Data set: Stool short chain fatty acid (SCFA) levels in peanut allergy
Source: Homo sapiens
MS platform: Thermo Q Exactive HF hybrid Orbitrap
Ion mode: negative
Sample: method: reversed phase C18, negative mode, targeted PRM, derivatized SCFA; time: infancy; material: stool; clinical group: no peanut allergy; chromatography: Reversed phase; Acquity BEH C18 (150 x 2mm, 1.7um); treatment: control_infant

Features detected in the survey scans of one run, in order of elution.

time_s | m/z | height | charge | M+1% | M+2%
498 | 199.8990 | 8.3e3 | - | - | -
498 | 317.0373 | 7.9e3 | - | - | -
498 | 210.0405 | 6.5e3 | - | - | -
498 | 247.9626 | 6.4e3 | - | - | -
498 | 160.8919 | 6.0e3 | - | - | -
498 | 316.8749 | 5.9e3 | - | - | -
498 | 255.0698 | 5.8e3 | - | - | -
498 | 317.8925 | 5.0e3 | - | - | -
498 | 290.9494 | 5.0e3 | - | - | -
499 | 325.0946 | 1.8e4 | - | - | -
499 | 305.9179 | 1.3e4 | - | - | -
499 | 344.1450 | 1.0e4 | - | - | -
499 | 333.8952 | 6.7e3 | - | - | -
499 | 192.9706 | 6.1e3 | - | - | -
499 | 296.1482 | 5.1e3 | - | - | -
499 | 164.8964 | 4.8e3 | - | - | -
499 | 183.9126 | 4.8e3 | - | - | -
499 | 363.0430 | 1.2e4 | - | - | -
499 | 301.9346 | 6.1e3 | - | - | -
499 | 218.9701 | 6.0e3 | - | - | -
499 | 308.1449 | 1.8e4 | - | - | -
499 | 164.0458 | 6.6e3 | - | - | -
499 | 227.9665 | 5.5e3 | - | - | -
499 | 324.9429 | 5.3e3 | - | - | -
499 | 334.8809 | 5.3e3 | - | - | -
500 | 165.8936 | 1.4e4 | - | - | -
500 | 343.1181 | 1.0e4 | - | - | -
500 | 388.1349 | 9.0e3 | - | - | -
500 | 389.8921 | 7.7e3 | - | - | -
500 | 295.8820 | 5.8e3 | - | - | -
500 | 235.9894 | 1.2e4 | - | - | -
500 | 181.0152 | 1.1e4 | - | - | -
500 | 365.8894 | 7.6e3 | - | - | -
500 | 375.1290 | 5.8e3 | - | - | -
500 | 226.9179 | 1.8e4 | - | - | -
500 | 181.9313 | 1.6e4 | - | - | -
500 | 370.1373 | 1.5e4 | - | - | -
500 | 199.8985 | 7.9e3 | - | - | -
500 | 241.8921 | 5.5e3 | - | - | -
500 | 276.9800 | 4.8e3 | - | - | -
501 | 321.0666 | 5.1e3 | - | - | -
501 | 196.9459 | 7.3e3 | - | - | -
501 | 214.8919 | 7.0e3 | - | - | -
501 | 168.9196 | 6.5e3 | - | - | -
501 | 369.9221 | 5.0e3 | - | - | -
501 | 366.8878 | 4.9e3 | - | - | -
501 | 402.1056 | 2.4e4 | - | - | -
501 | 375.0871 | 9.4e3 | - | - | -
501 | 226.9274 | 7.6e3 | - | - | -
501 | 453.1036 | 5.9e3 | - | - | -
501 | 343.8939 | 5.7e3 | - | - | -
501 | 239.1289 | 4.9e3 | - | - | -
502 | 339.1097 | 1.6e4 | - | - | -
502 | 315.0740 | 7.5e3 | - | - | -
502 | 293.1260 | 6.2e3 | - | - | -
502 | 244.9854 | 1.3e4 | - | - | -
502 | 352.8726 | 5.4e3 | - | - | -
502 | 248.8909 | 5.3e3 | - | - | -
503 | 401.1471 | 1.3e4 | - | - | -
503 | 154.0137 | 6.1e3 | - | - | -
503 | 236.9792 | 5.6e3 | - | - | -
503 | 263.8895 | 4.8e3 | - | - | -
503 | 355.1417 | 7.7e3 | - | - | -
503 | 456.8622 | 5.3e3 | - | - | -
503 | 379.1939 | 2.7e4 | - | - | -
503 | 352.1749 | 1.5e4 | - | - | -
503 | 384.1856 | 9.8e3 | - | - | -
503 | 223.9020 | 7.0e3 | - | - | -
503 | 413.0889 | 5.2e3 | - | - | -
504 | 315.1917 | 2.2e4 | - | - | -
504 | 354.1720 | 7.0e3 | - | - | -
504 | 173.9440 | 6.8e3 | - | - | -
504 | 259.1553 | 6.4e3 | - | - | -
504 | 300.9194 | 4.9e3 | - | - | -
504 | 427.1802 | 6.8e3 | - | - | -
504 | 385.9764 | 1.6e4 | - | - | -
504 | 205.8394 | 1.4e4 | - | - | -
504 | 225.1670 | 5.3e3 | - | - | -
505 | 307.8563 | 1.1e4 | - | - | -
505 | 411.8553 | 5.6e3 | - | - | -
505 | 308.9074 | 5.2e3 | - | - | -
505 | 164.8967 | 5.1e3 | - | - | -
505 | 199.8991 | 8.3e3 | - | - | -
505 | 391.8973 | 5.8e3 | - | - | -
505 | 288.9149 | 5.0e3 | - | - | -
505 | 322.1604 | 2.0e4 | - | - | -
505 | 230.8999 | 6.7e3 | - | - | -
505 | 182.9454 | 6.3e3 | - | - | -
506 | 229.0717 | 5.6e3 | - | - | -
506 | 451.1671 | 6.6e3 | - | - | -
506 | 159.8931 | 6.3e3 | - | - | -
506 | 194.9878 | 6.2e3 | - | - | -
506 | 166.0138 | 5.1e3 | - | - | -
506 | 448.1481 | 1.1e4 | - | - | -
507 | 238.0469 | 7.9e3 | - | - | -
507 | 290.8737 | 5.4e3 | - | - | -
507 | 319.1415 | 5.3e3 | - | - | -
507 | 164.8960 | 5.0e3 | - | - | -
507 | 293.8852 | 1.4e4 | - | - | -
507 | 421.1292 | 6.7e3 | - | - | -
507 | 240.9029 | 5.4e3 | - | - | -
507 | 286.9701 | 1.2e4 | - | - | -
507 | 453.1399 | 9.9e3 | - | - | -
507 | 456.1588 | 6.7e3 | - | - | -
507 | 256.9208 | 5.1e3 | - | - | -
507 | 347.1023 | 6.5e3 | - | - | -
508 | 380.0257 | 6.2e3 | - | - | -
508 | 323.9386 | 5.2e3 | - | - | -
508 | 278.9714 | 5.2e3 | - | - | -
508 | 306.0736 | 1.2e4 | - | - | -
508 | 339.9121 | 8.7e3 | - | - | -
508 | 207.9184 | 6.2e3 | - | - | -
508 | 334.8810 | 5.3e3 | - | - | -
508 | 436.0746 | 1.2e4 | - | - | -
508 | 223.2013 | 1.1e4 | - | - | -
508 | 224.9212 | 1.1e4 | - | - | -
508 | 491.0278 | 9.6e3 | - | - | -
508 | 199.8989 | 8.6e3 | - | - | -
508 | 430.8616 | 7.7e3 | - | - | -
508 | 398.9880 | 7.3e3 | - | - | -
508 | 446.0304 | 6.6e3 | - | - | -
508 | 363.8763 | 5.7e3 | - | - | -
508 | 400.0248 | 5.2e3 | - | - | -
509 | 396.9902 | 1.1e4 | - | - | -
509 | 384.1320 | 8.9e3 | - | - | -
509 | 265.9109 | 7.6e3 | - | - | -
509 | 301.0967 | 7.4e3 | - | - | -
509 | 418.0357 | 6.1e3 | - | - | -
509 | 366.8880 | 5.7e3 | - | - | -
509 | 185.0062 | 5.1e3 | - | - | -
509 | 382.0238 | 5.0e3 | - | - | -
509 | 404.0637 | 4.9e3 | - | - | -
509 | 180.9289 | 1.1e4 | - | - | -
509 | 196.9465 | 9.6e3 | - | - | -
509 | 234.0521 | 7.1e3 | - | - | -
509 | 430.0574 | 6.9e3 | - | - | -
509 | 482.0801 | 4.8e3 | - | - | -
509 | 277.9144 | 1.2e4 | - | - | -
509 | 185.0813 | 1.1e4 | - | - | -
509 | 282.9499 | 1.1e4 | - | - | -
509 | 237.9245 | 7.6e3 | - | - | -
509 | 207.8772 | 5.4e3 | - | - | -
510 | 174.9141 | 2.4e4 | - | - | -
510 | 235.8611 | 1.3e4 | - | - | -
510 | 420.8602 | 5.7e3 | - | - | -
510 | 355.8557 | 5.6e3 | - | - | -
510 | 478.2567 | 5.2e3 | - | - | -
510 | 358.8615 | 5.1e3 | - | - | -
510 | 248.8905 | 4.8e3 | - | - | -
510 | 388.8741 | 7.7e3 | - | - | -
510 | 271.9247 | 6.4e3 | - | - | -
510 | 199.8991 | 7.5e3 | - | - | -
510 | 226.9003 | 5.4e3 | - | - | -
510 | 406.0303 | 5.1e3 | - | - | -
510 | 343.1182 | 2.9e4 | 1 | 19 | 30
510 | 302.8995 | 2.1e4 | - | - | -
510 | 373.1563 | 5.8e3 | - | - | -
510 | 207.9184 | 5.3e3 | - | - | -
511 | 375.1292 | 1.6e4 | - | - | -
511 | 404.0324 | 6.3e3 | - | - | -
511 | 276.9225 | 5.8e3 | - | - | -
511 | 300.9195 | 5.3e3 | - | - | -
511 | 371.1407 | 6.2e3 | - | - | -
512 | 199.8989 | 8.8e3 | - | - | -
512 | 219.9311 | 6.0e3 | - | - | -
512 | 294.1100 | 5.6e3 | - | - | -
512 | 489.8301 | 5.5e3 | - | - | -
512 | 352.1520 | 1.1e4 | - | - | -
512 | 242.8752 | 7.8e3 | - | - | -
512 | 485.2222 | 5.0e3 | - | - | -
513 | 325.9014 | 1.4e4 | - | - | -
513 | 280.9385 | 5.6e3 | - | - | -
513 | 231.9555 | 5.0e3 | - | - | -
513 | 405.8768 | 7.8e3 | - | - | -
513 | 189.9206 | 1.4e4 | - | - | -
513 | 171.9463 | 9.0e3 | - | - | -
513 | 202.9606 | 7.2e3 | - | - | -
513 | 272.9545 | 5.5e3 | - | - | -
513 | 187.8731 | 5.3e3 | - | - | -
513 | 342.8253 | 4.9e3 | - | - | -
513 | 199.8987 | 7.8e3 | - | - | -
513 | 174.0015 | 7.6e3 | - | - | -
514 | 166.9260 | 6.7e3 | - | - | -
514 | 171.0194 | 5.3e3 | - | - | -
515 | 261.8926 | 7.8e3 | - | - | -
515 | 183.9126 | 4.8e3 | - | - | -
515 | 215.8683 | 2.8e4 | - | - | -
515 | 241.8825 | 1.5e4 | - | - | -
515 | 386.8628 | 5.1e3 | - | - | -
515 | 241.8922 | 4.9e3 | - | - | -
515 | 213.1130 | 8.9e3 | - | - | -
515 | 274.8859 | 5.6e3 | - | - | -
515 | 199.8992 | 8.6e3 | - | - | -
515 | 415.8672 | 5.5e3 | - | - | -
516 | 250.1450 | 8.3e3 | - | - | -
516 | 275.1154 | 7.3e3 | - | - | -
516 | 287.9130 | 6.7e3 | - | - | -
516 | 157.9305 | 5.3e3 | - | - | -
516 | 174.9964 | 2.3e4 | - | - | -
516 | 181.0157 | 1.1e4 | - | - | -
